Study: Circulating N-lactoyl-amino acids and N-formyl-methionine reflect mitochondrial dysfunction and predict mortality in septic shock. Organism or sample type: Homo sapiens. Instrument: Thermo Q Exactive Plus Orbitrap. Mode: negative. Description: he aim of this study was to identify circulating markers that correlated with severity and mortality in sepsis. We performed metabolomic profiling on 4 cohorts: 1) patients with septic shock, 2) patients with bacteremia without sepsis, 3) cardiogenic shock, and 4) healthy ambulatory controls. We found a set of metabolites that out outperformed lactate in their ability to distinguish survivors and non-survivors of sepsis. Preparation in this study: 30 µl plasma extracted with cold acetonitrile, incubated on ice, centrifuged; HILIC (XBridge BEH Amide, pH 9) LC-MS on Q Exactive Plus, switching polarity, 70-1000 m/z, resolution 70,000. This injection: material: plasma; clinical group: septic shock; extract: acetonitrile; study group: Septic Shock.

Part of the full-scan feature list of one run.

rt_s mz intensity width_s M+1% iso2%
233 298.043 5.6e5 6 29 -
233 201.027 5.1e5 10 - -
233 231.018 5.0e5 6 - -
233 605.145 5.0e5 6 - -
233 327.072 4.9e5 7 - -
233 152.884 4.6e5 8 - -
233 150.887 4.4e5 8 - -
233 159.103 4.4e5 6 - -
233 627.375 4.2e5 6 42 -
233 243.081 4.0e5 5 - -
233 268.801 3.7e5 8 - -
233 379.044 3.6e5 5 - -
233 158.021 3.3e5 10 - -
233 528.090 3.1e5 5 - -
233 210.843 2.7e5 8 - -
233 225.113 2.7e5 6 - -
233 270.798 2.7e5 7 - -
233 300.182 2.6e5 5 - -
233 266.804 2.6e5 8 - -
233 249.061 2.5e5 13 - -
233 181.001 2.3e5 12 - -
233 365.046 2.0e5 4 - -
233 208.845 2.0e5 10 - -
233 231.028 1.9e5 10 - -
233 288.629 1.8e5 6 - -
233 186.077 1.6e5 7 - -
233 160.025 1.4e5 5 - -
233 212.840 1.3e5 7 - -
233 118.918 1.3e5 8 - -
233 284.775 1.3e5 7 - -
233 273.092 1.2e5 19 - -
233 371.105 1.2e5 8 - -
233 191.067 1.2e5 7 - -
233 496.077 1.2e5 6 - -
233 469.245 1.2e5 6 - -
233 283.636 1.2e5 5 - -
233 326.760 1.0e5 5 - -
233 200.986 9.6e4 8 - -
233 272.795 9.4e4 6 - -
233 226.049 8.6e4 10 - -
